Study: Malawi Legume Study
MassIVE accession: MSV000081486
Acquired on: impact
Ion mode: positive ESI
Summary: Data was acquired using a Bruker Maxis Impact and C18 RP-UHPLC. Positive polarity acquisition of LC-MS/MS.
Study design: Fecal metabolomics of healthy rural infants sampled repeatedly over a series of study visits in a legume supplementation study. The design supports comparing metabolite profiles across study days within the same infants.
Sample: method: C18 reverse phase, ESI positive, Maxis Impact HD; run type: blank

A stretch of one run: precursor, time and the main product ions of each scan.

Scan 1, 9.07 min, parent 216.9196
1) 201.123 [233]
2) 176.074 [222]
3) 167.079 [278]
4) 160.089 [266]
5) 160.053 [189]
6) 158.962 [266]
7) 150.080 [233]
8) 107.072 [189]
9) 82.945 [200]
10) 80.944 [1000]

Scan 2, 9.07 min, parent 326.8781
1) 325.235 [113]
2) 284.311 [89]
3) 284.134 [92]
4) 281.916 [138]
5) 263.883 [92]
6) 192.872 [70]
7) 190.012 [76]
8) 184.888 [83]
9) 183.994 [76]
10) 177.089 [76]
11) 159.968 [76]
12) 158.966 [293]
13) 137.061 [86]
14) 124.085 [89]
15) 107.964 [83]
16) 92.969 [116]
17) 91.981 [70]
18) 90.976 [1000]

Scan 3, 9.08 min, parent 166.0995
1) 166.097 [1000]
2) 150.067 [26]
3) 148.087 [109]
4) 125.114 [12]
5) 125.092 [47]
6) 124.113 [12]
7) 124.087 [562]
8) 123.074 [16]
9) 84.044 [52]
10) 83.057 [28]
11) 81.043 [16]
12) 80.948 [24]

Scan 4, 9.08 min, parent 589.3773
1) 589.380 [137]
2) 587.549 [1000]
3) 494.885 [55]
4) 421.057 [36]
5) 420.881 [46]
6) 378.388 [38]
7) 352.799 [43]
8) 285.808 [52]
9) 284.814 [63]
10) 259.042 [41]
11) 252.157 [35]
12) 226.953 [43]
13) 216.924 [72]
14) 184.886 [52]
15) 170.031 [43]
16) 137.106 [36]
17) 123.044 [41]
18) 81.032 [42]

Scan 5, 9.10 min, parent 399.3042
1) 399.310 [1000]
2) 397.179 [80]
3) 362.906 [111]
4) 354.995 [51]
5) 353.233 [51]
6) 309.903 [72]
7) 284.812 [94]
8) 282.930 [85]
9) 240.092 [70]
10) 233.024 [162]
11) 226.957 [63]
12) 197.077 [94]
13) 184.891 [355]
14) 168.033 [53]
15) 147.016 [51]
16) 129.989 [53]
17) 117.951 [53]
18) 90.063 [106]

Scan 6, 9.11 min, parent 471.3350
1) 471.330 [1000]
2) 469.354 [65]
3) 432.978 [77]
4) 337.925 [53]
5) 330.984 [55]
6) 329.946 [70]
7) 284.914 [65]
8) 284.814 [99]
9) 272.775 [91]
10) 239.093 [55]
11) 238.950 [77]
12) 207.112 [65]
13) 200.866 [53]
14) 165.093 [60]
15) 162.999 [70]
16) 158.962 [58]
17) 101.057 [55]
18) 90.975 [53]

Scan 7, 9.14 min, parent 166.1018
1) 166.099 [1000]
2) 149.940 [15]
3) 149.108 [11]
4) 149.083 [40]
5) 148.087 [32]
6) 125.084 [63]
7) 125.070 [56]
8) 124.087 [402]
9) 122.082 [10]
10) 107.057 [37]
11) 84.044 [40]
12) 81.040 [19]

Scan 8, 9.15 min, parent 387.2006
1) 387.198 [1000]
2) 385.302 [127]
3) 385.256 [330]
4) 385.116 [91]
5) 341.206 [70]
6) 320.865 [158]
7) 248.160 [68]
8) 247.090 [57]
9) 242.112 [70]
10) 214.997 [57]
11) 202.906 [70]
12) 191.016 [83]
13) 184.888 [107]
14) 171.041 [57]
15) 163.117 [75]
16) 107.964 [70]
17) 82.946 [81]
18) 80.948 [117]

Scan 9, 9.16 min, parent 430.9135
1) 429.315 [538]
2) 429.285 [510]
3) 429.243 [96]
4) 429.199 [96]
5) 428.850 [140]
6) 428.300 [229]
7) 370.188 [130]
8) 340.275 [89]
9) 315.196 [96]
10) 295.098 [96]
11) 294.919 [147]
12) 284.986 [92]
13) 241.143 [116]
14) 226.953 [1000]
15) 226.924 [116]
16) 190.029 [116]
17) 184.889 [103]
18) 158.965 [315]

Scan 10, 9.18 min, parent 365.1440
1) 363.160 [253]
2) 347.327 [215]
3) 322.111 [171]
4) 308.160 [165]
5) 252.876 [203]
6) 226.950 [487]
7) 202.133 [203]
8) 189.977 [177]
9) 184.887 [443]
10) 176.975 [278]
11) 171.095 [184]
12) 158.964 [1000]
13) 151.099 [171]
14) 150.069 [222]
15) 124.087 [177]
16) 111.003 [139]
17) 90.977 [462]
18) 80.939 [177]

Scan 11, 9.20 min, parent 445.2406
1) 445.239 [605]
2) 443.337 [1000]
3) 443.278 [186]
4) 443.236 [83]
5) 401.860 [52]
6) 399.238 [121]
7) 375.334 [49]
8) 333.117 [56]
9) 315.101 [49]
10) 254.138 [49]
11) 249.032 [54]
12) 223.068 [67]
13) 218.919 [79]
14) 190.022 [59]
15) 148.935 [52]
16) 134.093 [54]
17) 90.977 [92]
18) 80.950 [50]

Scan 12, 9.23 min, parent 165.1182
1) 154.903 [28]
2) 149.111 [30]
3) 149.074 [56]
4) 148.086 [126]
5) 147.089 [52]
6) 136.969 [22]
7) 126.071 [61]
8) 125.070 [63]
9) 124.086 [1000]
10) 123.098 [42]
11) 122.087 [21]
12) 107.063 [98]
13) 83.059 [57]
14) 82.046 [29]
15) 80.944 [45]

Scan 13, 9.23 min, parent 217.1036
1) 217.107 [1000]
2) 194.141 [52]
3) 188.049 [33]
4) 177.114 [66]
5) 149.075 [47]
6) 137.094 [40]
7) 90.978 [166]
8) 80.947 [193]

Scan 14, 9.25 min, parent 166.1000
1) 166.098 [1000]
2) 151.139 [20]
3) 151.008 [18]
4) 149.083 [27]
5) 148.087 [62]
6) 125.091 [80]
7) 124.086 [614]
8) 124.058 [15]
9) 124.019 [17]
10) 123.075 [14]
11) 120.082 [14]
12) 109.075 [14]
13) 107.992 [16]
14) 83.058 [15]

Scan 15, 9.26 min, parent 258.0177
1) 256.254 [46]
2) 256.188 [68]
3) 208.911 [39]
4) 199.121 [60]
5) 190.977 [72]
6) 190.896 [114]
7) 190.016 [43]
8) 173.114 [53]
9) 148.008 [99]
10) 147.017 [56]
11) 112.990 [51]
12) 107.965 [58]
13) 105.002 [39]
14) 90.976 [1000]

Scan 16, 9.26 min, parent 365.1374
1) 365.134 [1000]
2) 323.143 [98]
3) 316.020 [84]
4) 283.104 [91]
5) 273.098 [91]
6) 272.903 [74]
7) 226.949 [498]
8) 223.127 [91]
9) 223.081 [98]
10) 185.889 [71]
11) 184.892 [212]
12) 184.864 [115]
13) 182.897 [151]
14) 158.965 [286]
15) 151.013 [121]
16) 148.084 [91]
17) 135.120 [77]
18) 90.976 [603]

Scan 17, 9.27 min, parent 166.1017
1) 166.098 [914]
2) 148.086 [39]
3) 125.075 [136]
4) 124.086 [1000]
5) 123.092 [54]
6) 122.085 [28]
7) 107.064 [43]
8) 81.042 [41]

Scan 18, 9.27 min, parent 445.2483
1) 445.242 [1000]
2) 443.335 [963]
3) 443.255 [120]
4) 383.125 [76]
5) 333.999 [73]
6) 316.205 [76]
7) 315.085 [120]
8) 301.142 [73]
9) 263.961 [99]
10) 254.999 [112]
11) 240.895 [78]
12) 205.111 [73]
13) 158.965 [104]
14) 148.959 [78]
15) 148.017 [96]
16) 82.945 [57]
17) 82.072 [76]
18) 80.946 [125]

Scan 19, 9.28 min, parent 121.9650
1) 121.965 [1000]
2) 103.953 [55]
3) 95.059 [85]
4) 95.046 [73]

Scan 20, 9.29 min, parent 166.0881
1) 150.057 [22]
2) 149.080 [35]
3) 148.086 [70]
4) 138.096 [24]
5) 125.083 [63]
6) 124.087 [1000]
7) 108.058 [24]
8) 107.059 [53]
9) 85.046 [23]
10) 84.043 [51]
11) 83.060 [61]
12) 81.039 [21]

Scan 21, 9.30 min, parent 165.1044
1) 148.083 [31]
2) 147.094 [29]
3) 134.989 [24]
4) 125.088 [68]
5) 125.071 [137]
6) 124.088 [1000]
7) 123.092 [49]
8) 122.074 [44]
9) 107.062 [49]
10) 95.058 [29]
11) 84.060 [32]
12) 84.042 [59]
13) 83.059 [24]
14) 83.044 [28]
15) 81.046 [28]
16) 80.945 [28]

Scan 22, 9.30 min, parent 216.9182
1) 199.089 [186]
2) 189.094 [210]
3) 162.108 [169]
4) 158.071 [202]
5) 148.937 [226]
6) 148.002 [137]
7) 130.064 [395]
8) 90.977 [468]
9) 90.949 [153]
10) 80.947 [1000]

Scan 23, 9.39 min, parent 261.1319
1) 261.128 [1000]
2) 245.099 [56]
3) 220.864 [63]
4) 220.069 [73]
5) 219.149 [66]
6) 184.891 [59]
7) 175.123 [69]
8) 164.107 [116]
9) 161.095 [158]
10) 158.967 [73]
11) 158.948 [63]
12) 126.031 [162]
13) 113.108 [79]
14) 105.006 [73]
15) 91.984 [116]
16) 90.974 [132]

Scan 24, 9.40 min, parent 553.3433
1) 551.631 [439]
2) 551.569 [78]
3) 550.630 [1000]
4) 535.437 [70]
5) 488.791 [70]
6) 407.241 [68]
7) 377.921 [68]
8) 298.351 [129]
9) 268.296 [73]
10) 226.955 [87]
11) 206.147 [80]
12) 197.114 [68]
13) 191.027 [68]
14) 181.049 [70]
15) 170.032 [73]
16) 123.077 [85]
17) 89.062 [138]
18) 87.042 [90]

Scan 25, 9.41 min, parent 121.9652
1) 122.095 [366]
2) 122.074 [215]
3) 121.966 [1000]
4) 121.075 [121]

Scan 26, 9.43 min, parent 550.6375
1) 548.466 [625]
2) 548.384 [625]
3) 547.409 [646]
4) 441.211 [583]
5) 440.989 [563]
6) 414.889 [646]
7) 332.953 [583]
8) 269.853 [646]
9) 258.013 [771]
10) 251.173 [583]
11) 234.031 [812]
12) 216.927 [833]
13) 211.094 [604]
14) 190.020 [1000]
15) 158.971 [625]
16) 148.007 [854]
17) 100.917 [604]
18) 87.046 [563]

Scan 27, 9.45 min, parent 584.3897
1) 582.888 [896]
2) 582.367 [575]
3) 581.276 [224]
4) 493.680 [231]
5) 451.272 [321]
6) 447.854 [224]
7) 399.935 [1000]
8) 389.250 [306]
9) 380.259 [291]
10) 318.874 [328]
11) 317.861 [239]
12) 299.155 [231]
13) 298.981 [231]
14) 293.203 [224]
15) 276.944 [239]
16) 216.922 [343]
17) 213.986 [224]
18) 195.971 [403]

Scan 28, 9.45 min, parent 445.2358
1) 445.239 [1000]
2) 443.336 [725]
3) 401.248 [78]
4) 399.237 [108]
5) 389.164 [57]
6) 332.861 [57]
7) 331.945 [91]
8) 325.195 [74]
9) 295.209 [51]
10) 226.952 [57]
11) 195.973 [138]
12) 190.964 [53]
13) 184.882 [89]
14) 179.108 [55]
15) 133.089 [72]
16) 123.028 [53]
17) 101.010 [72]
18) 80.947 [129]

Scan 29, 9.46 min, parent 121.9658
1) 121.967 [1000]
2) 107.071 [66]
3) 82.065 [52]

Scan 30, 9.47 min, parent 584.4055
1) 584.400 [571]
2) 582.864 [527]
3) 582.560 [167]
4) 582.372 [1000]
5) 494.900 [369]
6) 468.873 [217]
7) 467.912 [236]
8) 463.157 [182]
9) 337.111 [241]
10) 331.943 [177]
11) 283.287 [163]
12) 263.949 [182]
13) 235.970 [310]
14) 215.157 [167]
15) 195.972 [365]
16) 184.890 [192]
17) 152.964 [261]
18) 80.945 [163]

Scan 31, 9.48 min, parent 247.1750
1) 207.130 [59]
2) 206.141 [85]
3) 206.098 [37]
4) 205.058 [40]
5) 189.113 [35]
6) 188.122 [54]
7) 165.114 [35]
8) 137.970 [43]
9) 125.088 [153]
10) 125.023 [34]
11) 124.974 [30]
12) 124.087 [1000]
13) 124.059 [51]
14) 122.098 [43]
15) 120.986 [42]
16) 80.946 [142]

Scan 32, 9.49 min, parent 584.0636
1) 584.059 [1000]
2) 582.370 [933]
3) 581.265 [335]
4) 580.895 [163]
5) 505.316 [153]
6) 495.908 [139]
7) 448.977 [215]
8) 416.976 [153]
9) 399.932 [172]
10) 283.021 [144]
11) 267.163 [153]
12) 263.951 [311]
13) 241.214 [139]
14) 195.973 [579]
15) 191.017 [196]
16) 190.016 [239]
17) 157.124 [325]
18) 90.975 [354]

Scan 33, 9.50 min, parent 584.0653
1) 584.057 [1000]
2) 582.366 [490]
3) 581.364 [166]
4) 581.279 [135]
5) 580.373 [128]
6) 494.884 [141]
7) 399.928 [283]
8) 331.945 [217]
9) 303.958 [148]
10) 295.897 [183]
11) 263.948 [128]
12) 226.956 [152]
13) 213.984 [155]
14) 211.135 [124]
15) 200.958 [117]
16) 184.892 [117]
17) 99.080 [155]
18) 90.975 [124]

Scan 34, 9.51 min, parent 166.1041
1) 149.067 [25]
2) 148.086 [100]
3) 125.085 [137]
4) 124.087 [1000]
5) 124.066 [41]
6) 123.045 [22]
7) 116.975 [26]
8) 97.081 [32]
9) 85.072 [23]
10) 84.044 [81]
11) 83.060 [24]
12) 82.015 [27]
13) 81.039 [22]

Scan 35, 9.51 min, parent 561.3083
1) 559.516 [888]
2) 559.383 [1000]
3) 559.308 [92]
4) 559.049 [71]
5) 558.305 [76]
6) 558.153 [92]
7) 457.285 [81]
8) 310.314 [163]
9) 292.869 [76]
10) 282.279 [107]
11) 234.017 [89]
12) 226.952 [280]
13) 212.000 [94]
14) 197.034 [81]
15) 158.966 [125]
16) 147.012 [89]
17) 118.076 [71]
18) 90.977 [221]

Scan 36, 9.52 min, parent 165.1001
1) 149.069 [97]
2) 148.085 [322]
3) 125.925 [35]
4) 125.093 [186]
5) 125.071 [91]
6) 124.087 [1000]
7) 124.056 [37]
8) 123.844 [30]
9) 123.095 [35]
10) 123.074 [34]
11) 107.061 [156]
12) 84.044 [127]
13) 83.059 [47]

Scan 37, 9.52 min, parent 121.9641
1) 121.967 [1000]
2) 107.068 [67]

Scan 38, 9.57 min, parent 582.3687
1) 582.368 [1000]
2) 580.227 [131]
3) 579.600 [121]
4) 535.915 [141]
5) 465.263 [159]
6) 399.936 [110]
7) 331.953 [103]
8) 310.306 [114]
9) 300.190 [110]
10) 263.960 [217]
11) 235.965 [141]
12) 216.916 [124]
13) 203.132 [110]
14) 195.973 [172]
15) 190.971 [110]
16) 162.990 [107]
17) 147.118 [114]
18) 87.043 [193]

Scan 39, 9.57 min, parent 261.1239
1) 233.074 [170]
2) 203.083 [183]
3) 203.035 [150]
4) 202.117 [177]
5) 195.975 [203]
6) 191.020 [177]
7) 174.113 [144]
8) 162.066 [144]
9) 159.092 [111]
10) 149.061 [124]
11) 126.026 [392]
12) 121.073 [111]
13) 90.976 [1000]

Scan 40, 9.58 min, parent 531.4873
1) 531.490 [1000]
2) 529.395 [101]
3) 343.259 [63]
4) 315.976 [67]
5) 311.142 [109]
6) 272.972 [63]
7) 263.960 [76]
8) 241.021 [76]
9) 230.965 [67]
10) 228.959 [69]
11) 226.951 [455]
12) 195.969 [82]
13) 191.013 [91]
14) 160.964 [72]
15) 158.961 [149]
16) 147.014 [76]
17) 133.089 [63]
18) 90.976 [299]

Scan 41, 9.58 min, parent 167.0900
1) 151.996 [20]
2) 151.088 [33]
3) 151.014 [23]
4) 150.051 [27]
5) 149.087 [22]
6) 149.066 [26]
7) 148.086 [33]
8) 126.081 [24]
9) 125.084 [154]
10) 124.087 [1000]
11) 124.005 [20]
12) 123.081 [22]
13) 122.082 [29]
14) 84.043 [49]
15) 82.024 [36]

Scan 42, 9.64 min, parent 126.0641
1) 124.088 [1000]
2) 85.074 [255]
3) 84.061 [336]
4) 84.049 [209]

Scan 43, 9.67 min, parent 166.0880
1) 151.010 [24]
2) 148.088 [124]
3) 125.087 [42]
4) 125.072 [48]
5) 124.087 [1000]
6) 124.062 [37]
7) 123.093 [26]
8) 123.072 [29]
9) 107.062 [24]
10) 84.045 [42]
11) 83.061 [80]
12) 82.025 [20]
13) 81.042 [38]

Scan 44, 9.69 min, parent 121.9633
1) 121.967 [1000]
2) 98.953 [48]
3) 95.058 [68]

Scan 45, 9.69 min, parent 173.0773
1) 173.078 [1000]
2) 145.077 [100]
3) 130.060 [393]
4) 119.075 [56]
5) 114.082 [84]

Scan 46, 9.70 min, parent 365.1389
1) 365.139 [1000]
2) 363.146 [94]
3) 321.913 [48]
4) 307.162 [61]
5) 307.141 [59]
6) 305.175 [133]
7) 278.752 [79]
8) 237.107 [57]
9) 233.027 [55]
10) 226.952 [321]
11) 226.927 [70]
12) 184.892 [118]
13) 171.064 [52]
14) 162.999 [50]
15) 160.969 [55]
16) 158.966 [456]
17) 121.062 [48]
18) 90.977 [260]

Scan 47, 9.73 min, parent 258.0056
1) 217.118 [74]
2) 216.126 [61]
3) 214.127 [65]
4) 190.908 [81]
5) 190.028 [110]
6) 189.992 [97]
7) 163.046 [84]
8) 155.970 [87]
9) 148.007 [133]
10) 147.116 [71]
11) 147.017 [91]
12) 138.832 [94]
13) 124.897 [61]
14) 122.981 [55]
15) 108.986 [58]
16) 104.009 [74]
17) 90.977 [1000]
18) 87.977 [285]

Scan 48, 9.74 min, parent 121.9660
1) 121.964 [1000]
2) 95.045 [96]
3) 82.052 [85]

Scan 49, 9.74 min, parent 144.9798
1) 144.983 [352]
2) 131.962 [140]
3) 121.966 [1000]

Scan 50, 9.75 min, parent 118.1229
1) 118.123 [1000]
2) 100.107 [114]

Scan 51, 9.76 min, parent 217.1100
1) 200.069 [78]
2) 199.119 [78]
3) 158.963 [198]
4) 158.101 [86]
5) 148.977 [73]
6) 134.054 [129]
7) 109.076 [177]
8) 90.972 [267]
9) 80.947 [1000]

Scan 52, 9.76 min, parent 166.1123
1) 150.065 [61]
2) 149.088 [27]
3) 148.089 [42]
4) 138.102 [27]
5) 125.077 [119]
6) 124.088 [1000]
7) 124.057 [41]
8) 121.076 [26]
9) 109.074 [38]
10) 107.087 [39]
11) 107.059 [40]
12) 95.043 [31]
13) 84.062 [24]
14) 84.042 [39]
15) 83.060 [30]
16) 81.041 [56]

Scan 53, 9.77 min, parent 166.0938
1) 151.017 [33]
2) 149.072 [36]
3) 148.088 [127]
4) 147.089 [23]
5) 125.071 [141]
6) 124.087 [1000]
7) 124.038 [29]
8) 107.998 [28]
9) 107.053 [51]
10) 84.062 [23]
11) 84.044 [24]
12) 80.947 [23]
13) 80.050 [30]

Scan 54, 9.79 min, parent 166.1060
1) 149.079 [36]
2) 148.089 [97]
3) 125.084 [83]
4) 124.087 [1000]
5) 124.055 [24]
6) 120.964 [21]
7) 93.066 [23]
8) 83.054 [29]

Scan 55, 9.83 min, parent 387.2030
1) 387.198 [1000]
2) 385.261 [478]
3) 295.211 [60]
4) 290.170 [74]
5) 259.927 [55]
6) 256.059 [58]
7) 255.120 [62]
8) 241.982 [81]
9) 217.114 [62]
10) 217.079 [58]
11) 216.922 [150]
12) 190.023 [62]
13) 184.888 [141]
14) 181.081 [65]
15) 169.035 [120]
16) 152.005 [55]
17) 90.973 [85]
18) 80.947 [85]

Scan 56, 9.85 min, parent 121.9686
1) 122.097 [1000]
2) 122.073 [51]
3) 121.966 [767]
4) 121.053 [58]
5) 120.970 [73]

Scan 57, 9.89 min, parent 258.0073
1) 241.126 [30]
2) 240.260 [30]
3) 217.144 [43]
4) 217.089 [31]
5) 212.036 [36]
6) 201.078 [43]
7) 198.101 [43]
8) 190.020 [198]
9) 155.966 [67]
10) 155.948 [36]
11) 148.008 [57]
12) 147.134 [36]
13) 147.014 [106]
14) 131.981 [30]
15) 120.973 [30]
16) 104.007 [60]
17) 90.977 [1000]
18) 87.974 [106]

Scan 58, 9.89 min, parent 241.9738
1) 219.956 [232]
2) 216.123 [305]
3) 216.013 [406]
4) 202.129 [362]
5) 200.123 [391]
6) 195.966 [1000]
7) 184.133 [261]
8) 174.993 [333]
9) 119.058 [276]
10) 107.966 [276]
11) 90.964 [420]
12) 86.100 [232]
13) 85.097 [362]

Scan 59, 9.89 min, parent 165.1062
1) 149.073 [78]
2) 148.085 [145]
3) 147.097 [25]
4) 138.970 [52]
5) 135.091 [34]
6) 125.082 [153]
7) 124.088 [1000]
8) 123.089 [106]
9) 121.075 [49]
10) 120.080 [36]
11) 117.868 [31]
12) 107.061 [121]
13) 96.024 [27]
14) 84.043 [75]
15) 83.061 [124]

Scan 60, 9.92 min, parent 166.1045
1) 150.066 [38]
2) 148.087 [67]
3) 126.015 [21]
4) 125.071 [130]
5) 124.087 [1000]
6) 123.091 [22]
7) 107.060 [34]
8) 84.043 [51]
9) 83.047 [21]
